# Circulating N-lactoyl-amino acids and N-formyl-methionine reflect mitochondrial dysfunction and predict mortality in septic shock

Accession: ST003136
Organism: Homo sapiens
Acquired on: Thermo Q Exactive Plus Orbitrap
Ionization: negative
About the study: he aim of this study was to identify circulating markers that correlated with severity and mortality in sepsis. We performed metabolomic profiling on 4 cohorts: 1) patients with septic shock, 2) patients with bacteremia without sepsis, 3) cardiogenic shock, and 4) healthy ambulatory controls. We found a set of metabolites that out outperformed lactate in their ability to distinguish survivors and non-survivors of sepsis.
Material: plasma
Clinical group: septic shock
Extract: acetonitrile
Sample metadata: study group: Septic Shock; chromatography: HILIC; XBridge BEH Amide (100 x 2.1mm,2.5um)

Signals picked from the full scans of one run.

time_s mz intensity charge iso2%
87 230.013 3.2e7 1 5
87 224.062 1.1e7 2 -
87 158.061 9.2e6 1 -
87 197.155 4.9e6 1 -
87 246.008 3.7e6 1 -
87 187.007 2.6e6 1 3
87 200.174 1.9e6 - -
87 144.045 1.1e6 - -
87 297.244 1.1e6 1 -
87 121.030 1.0e6 1 -
87 299.259 1.0e6 1 -
87 225.060 9.4e5 2 -
89 232.059 1.2e6 2 -
89 195.139 1.1e6 1 -
89 73.030 1.0e6 - -
90 344.108 8.8e6 1 4
90 171.139 8.6e6 1 -
90 115.040 6.1e6 1 -
90 181.992 2.2e6 1 3
90 194.015 1.5e6 1 5
90 866.592 1.2e6 1 -
90 868.607 9.9e5 1 26
91 293.176 1.2e7 1 2
91 260.024 3.8e6 1 5
91 840.576 3.6e6 1 -
91 183.139 3.4e6 1 -
91 421.224 3.3e6 1 -
91 193.123 1.0e6 - -
91 271.228 8.6e5 1 -
91 241.181 8.1e5 1 -
92 157.087 1.7e6 1 -
92 842.591 1.7e6 1 -
92 844.607 1.3e6 1 17
92 748.529 1.3e6 1 -
92 722.514 1.1e6 1 26
93 150.056 1.0e7 1 -
93 816.577 8.0e6 1 -
93 738.509 5.2e6 1 27
93 766.540 5.1e6 1 14
93 169.123 3.8e6 1 -
93 764.523 3.2e6 1 -
93 762.508 3.1e6 1 -
93 283.109 1.7e6 1 -
93 799.561 1.1e6 1 -
93 750.544 8.9e5 1 13
94 157.123 4.1e6 1 -
94 818.591 3.3e6 1 11
94 714.508 2.2e6 1 29
94 742.540 1.9e6 1 -
96 167.035 4.5e7 1 1
96 246.075 9.7e6 2 -
96 187.134 2.2e6 1 -
96 108.022 1.7e6 - -
96 213.150 1.1e6 1 -
96 152.012 9.9e5 - -
96 790.563 9.4e5 1 -
96 215.165 8.2e5 1 -
97 143.108 9.1e6 1 -
97 165.092 3.8e6 1 -
97 163.040 3.5e6 - -
97 148.040 3.2e6 1 -
97 107.050 2.4e6 1 -
97 151.040 1.9e6 1 -
97 360.103 1.7e6 1 -
97 101.025 1.6e6 - -
97 98.025 1.3e6 - -
97 185.118 1.1e6 1 -
98 101.061 3.7e6 - -
98 182.046 1.0e6 1 -
99 129.056 7.7e7 1 1
100 146.966 1.3e6 - -
101 254.623 5.8e6 2 -
103 255.631 5.7e6 2 -
103 554.347 4.4e6 1 5
103 557.321 8.7e5 1 -
104 87.009 1.5e6 - -
107 87.009 4.9e6 - -
109 179.058 7.9e6 1 -
110 146.966 3.8e6 - -
111 87.009 6.8e6 1 1
111 90.019 1.9e6 - -
111 114.020 1.5e6 1 -
111 394.056 1.0e6 1 4
114 211.084 1.3e6 1 -
116 115.040 1.2e7 1 1
117 205.044 2.0e6 1 4
117 115.076 1.7e6 1 -
121 165.056 6.0e6 1 -
127 78.919 1.1e7 - -
127 180.842 9.4e5 - -
128 80.917 1.3e7 - -
128 142.917 1.3e6 - -
128 140.919 1.3e6 - -
128 184.823 1.2e6 - -
128 178.844 9.8e5 - -
130 78.919 1.1e7 - -
130 101.025 3.1e6 - -
130 182.825 2.3e6 - -
130 180.827 1.2e6 - -
131 80.917 1.3e7 - -
133 121.030 1.4e6 1 -
134 151.051 8.3e5 1 -
136 254.623 2.6e6 2 -
137 101.025 4.8e6 1 1
137 133.066 3.0e6 1 -
137 221.118 2.7e6 1 -
137 117.071 1.3e6 1 -
137 107.051 1.3e6 - -
141 101.061 1.6e6 - -
142 554.346 1.1e6 1 6
142 267.124 9.7e5 1 -
142 288.124 7.9e5 1 -
146 165.042 2.6e6 - -
151 131.071 3.0e6 1 -
151 204.067 1.7e6 1 -
152 115.040 4.3e6 1 -
152 87.009 2.7e6 - -
152 83.025 9.5e5 - -
152 145.051 9.1e5 1 -
152 512.269 8.9e5 1 -
153 255.631 1.2e7 2 -
153 165.042 1.1e7 1 -
153 90.019 3.4e6 - -
153 236.093 2.5e6 1 -
153 254.623 1.8e6 2 -
153 328.162 1.1e6 2 -
153 192.067 9.7e5 1 -
153 155.002 9.2e5 - -
153 175.098 8.0e5 1 -
154 448.308 2.0e7 1 5
154 471.242 3.1e6 1 3
154 94.981 2.8e6 - -
154 172.958 1.8e6 - -
154 85.005 1.3e6 - -
154 119.017 9.3e5 1 -
154 288.620 8.5e5 2 -
154 75.009 8.5e5 - -
154 446.291 8.3e5 1 -
157 90.019 2.3e7 - -
157 116.929 1.4e6 - -
158 87.009 8.4e7 1 1
158 149.028 2.7e6 1 5
159 90.019 2.5e7 - -
159 197.068 9.5e6 1 1
163 87.009 7.8e7 1 -
163 117.056 2.1e7 1 -
164 197.007 1.1e6 1 -
167 87.009 4.5e7 1 -
172 83.025 9.5e5 - -
173 87.009 4.2e7 - -
178 177.023 1.0e6 - -
178 83.025 9.9e5 1 -
186 141.017 3.2e6 1 1
187 92.928 1.6e6 - -
191 135.031 2.3e7 1 -
191 92.928 7.4e6 - -
191 286.925 1.5e6 1 103
191 150.887 1.4e6 - -
191 152.884 1.3e6 - -
191 129.019 1.3e6 - -
191 144.045 7.8e5 - -
192 94.925 4.8e6 - -
192 188.035 3.6e6 1 -
192 171.008 2.8e6 1 36
192 197.068 2.4e6 1 -
192 191.020 1.6e6 1 -
192 263.064 9.8e5 - -
192 111.020 8.9e5 1 -
193 279.039 4.9e7 1 32
193 238.049 5.3e6 1 30
193 134.895 2.7e6 - -
193 176.039 1.1e6 - -
194 177.023 2.8e6 1 4
194 214.028 2.6e6 1 33
194 96.970 8.9e5 - -
195 178.051 8.2e7 1 1
195 112.052 3.1e7 1 -
195 134.061 2.7e6 1 -
195 136.892 9.0e5 - -
196 243.063 7.5e6 1 23
196 190.054 1.9e6 1 4
196 193.062 1.1e6 1 -
198 181.051 2.1e7 1 1
198 148.028 1.2e7 1 34
198 176.039 1.4e6 - -
199 528.264 2.3e6 1 4
199 197.046 9.3e5 1 -
200 164.058 1.1e6 1 -
203 281.055 1.3e7 1 32
206 89.025 1.5e6 - -
207 157.037 1.3e6 1 -
208 305.055 8.8e5 1 35
211 92.928 3.4e6 - -
216 176.039 8.5e5 - -
217 262.621 1.4e6 2 -
217 198.954 1.0e6 - -
218 263.628 7.7e6 2 -
218 528.264 5.9e6 1 4
221 263.104 5.1e7 1 1
221 197.068 3.4e6 1 -
221 145.062 2.2e6 1 -
222 103.040 9.1e6 - -
222 92.035 3.2e6 - -
222 106.059 2.7e6 - -
222 102.020 2.5e6 1 3
222 128.035 8.8e5 - -
223 283.082 2.5e6 1 -
223 75.009 2.3e6 1 21
223 129.019 1.6e6 1 -
223 286.115 1.1e6 2 -
223 117.019 1.1e6 1 -
223 116.035 8.2e5 1 -
223 182.028 8.2e5 - -
223 166.018 8.1e5 1 -
223 142.051 7.8e5 1 -
224 124.991 2.2e7 1 5
224 106.059 2.1e7 1 1
224 215.073 1.4e7 1 -
224 218.092 1.0e7 1 -
224 89.025 7.0e6 - -
224 214.077 3.1e6 - -
224 104.044 2.5e6 1 -
224 217.096 2.3e6 - -
224 101.025 2.1e6 1 8
224 151.026 2.1e6 1 -
224 221.111 1.9e6 - -
224 255.233 1.7e6 1 -
224 160.842 1.3e6 - -
224 162.839 1.2e6 - -
224 311.071 1.1e6 - -
224 93.997 9.0e5 - -
224 129.036 8.5e5 - -
226 197.808 2.6e6 - -
226 195.811 2.1e6 - -
226 199.805 1.2e6 - -
226 85.005 1.2e6 - -
226 73.030 9.5e5 - -
227 464.302 6.8e6 1 5
227 94.925 5.3e6 - -
227 194.046 5.3e6 1 5
227 233.084 1.4e6 1 -
228 216.981 3.2e6 1 -
229 225.025 4.8e6 1 3
229 101.061 1.2e6 - -
229 224.028 1.1e6 - -
229 299.078 8.0e5 1 -
231 134.895 4.7e6 - -
231 262.039 1.1e6 1 5
232 92.928 9.3e6 - -
232 94.925 6.5e6 - -
232 195.053 2.6e6 1 -
232 136.892 1.5e6 - -
232 96.922 1.2e6 - -
233 511.291 2.1e6 1 5
233 627.375 1.3e6 1 -
233 195.811 8.3e5 - -
234 525.271 2.6e6 1 5
234 117.056 1.6e6 1 -
234 308.078 9.5e5 1 -
234 315.042 8.0e5 1 -
236 225.063 5.6e6 1 -
236 197.808 1.1e6 - -
237 82.954 2.0e6 - -
237 201.054 1.1e6 1 33
238 160.062 1.1e6 - -
241 141.017 3.9e6 1 -
241 300.040 1.0e6 1 -
242 133.051 9.2e5 - -
242 83.025 8.8e5 - -
243 203.083 8.6e6 1 -
243 111.020 1.4e6 - -
243 155.010 1.3e6 1 -
243 188.056 7.8e5 - -
244 349.017 1.4e6 - -
246 280.084 1.1e6 - -
246 87.045 9.8e5 - -
246 131.035 9.4e5 - -
247 89.025 8.3e8 1 1
247 164.072 7.0e7 1 -
247 215.033 1.0e7 1 34
247 199.038 4.4e6 1 40
247 277.074 3.2e6 1 -
247 261.079 2.2e6 1 -
247 196.048 9.4e5 - -
247 264.089 9.3e5 - -
247 283.030 8.1e5 - -
248 89.025 9.5e8 1 1
248 92.035 3.4e8 1 1
248 187.042 7.8e7 1 1
248 190.052 5.1e7 1 1
248 186.046 2.0e7 1 25
248 189.056 1.2e7 1 16
248 193.062 7.3e6 - -
248 87.009 3.1e6 - -
248 223.082 2.8e6 1 -
248 179.056 2.6e6 1 -
248 207.077 2.0e6 1 -
248 192.066 1.9e6 - -
248 115.020 1.5e6 - -
248 71.014 1.4e6 - -
248 147.045 1.4e6 1 -
248 182.066 1.3e6 - -
248 204.048 1.3e6 1 -
248 90.019 1.2e6 - -
248 276.077 9.2e5 - -
249 197.808 9.0e6 - -
249 195.811 7.6e6 - -
249 221.012 6.5e6 1 -
249 199.805 4.4e6 - -
249 224.022 4.3e6 - -
249 296.043 1.4e6 - -
249 293.034 1.3e6 - -
250 105.047 1.6e7 1 -
250 171.027 9.4e5 - -
251 89.025 3.6e8 - -
251 203.064 1.5e6 - -
251 288.986 9.2e5 - -
252 280.071 1.0e6 - -
254 92.928 2.1e6 - -
255 130.087 4.8e7 1 -
255 189.040 1.2e7 1 -
255 103.040 1.2e7 1 -
255 201.058 4.5e6 1 -
255 204.068 1.4e6 - -
255 85.005 1.2e6 - -
255 200.061 1.1e6 1 30
255 133.051 8.5e5 - -
256 269.055 1.6e6 1 35
257 130.051 6.3e6 1 -
257 197.808 2.0e6 - -
257 88.041 1.8e6 - -
257 195.811 1.5e6 - -
257 135.068 1.2e6 - -
258 153.030 1.0e6 1 -
260 243.062 1.7e7 1 1
260 141.017 4.5e6 - -
262 183.016 1.6e7 1 -
262 218.103 2.0e6 1 -
262 83.025 1.0e6 - -
262 165.005 8.7e5 1 -
263 146.046 1.0e6 - -
263 244.094 8.9e5 1 -
263 613.359 8.8e5 1 9
263 217.052 8.5e5 1 -
264 119.035 7.8e6 1 1
264 149.045 2.1e6 1 -
267 131.091 1.1e6 - -
267 101.061 9.4e5 - -
269 160.062 4.4e6 1 -
269 187.038 1.6e6 1 31
271 256.060 4.9e6 1 34
271 151.061 2.1e6 1 -
271 133.051 1.3e6 1 -
271 103.040 1.2e6 - -
272 144.067 3.0e6 1 -
272 130.051 1.4e6 1 -
272 85.005 8.9e5 - -
272 197.808 8.1e5 - -
273 148.044 4.3e6 - -
273 116.035 2.6e6 1 -
273 75.009 1.9e6 1 2
274 77.021 8.0e5 - -
277 144.030 3.1e6 1 -
277 126.020 1.7e6 1 -
278 394.029 3.0e6 1 8
278 151.007 2.9e6 1 4
278 350.039 1.9e6 1 8
278 239.025 1.2e6 1 4
278 454.050 1.2e6 1 9
278 283.030 7.9e5 - -
286 367.106 1.3e7 1 3
286 165.005 7.2e6 1 1
286 366.109 3.4e6 - -
286 387.054 2.6e6 1 2
286 277.074 9.6e5 1 -
287 182.032 7.8e7 1 1
287 180.067 1.5e7 1 1
287 139.026 1.0e7 1 -
287 96.021 2.2e6 1 -
287 183.029 1.4e6 1 -
287 239.991 8.1e5 1 31
289 82.954 1.2e6 - -
291 199.969 6.8e6 1 9
291 326.088 2.6e6 1 -
292 116.072 3.5e7 1 -
292 146.082 1.7e6 1 -
292 83.025 1.2e6 - -
292 134.895 9.1e5 - -
292 329.029 8.2e5 - -
293 128.035 3.6e7 1 1
293 146.046 1.2e7 1 -
293 249.022 9.6e5 - -
294 124.007 2.9e7 1 4
294 308.099 4.0e6 1 -
294 271.004 2.6e6 1 8
297 105.019 3.3e6 - -
297 103.040 8.3e5 - -
298 293.069 9.8e5 1 -
302 114.056 2.2e7 1 -
302 92.035 1.2e7 - -
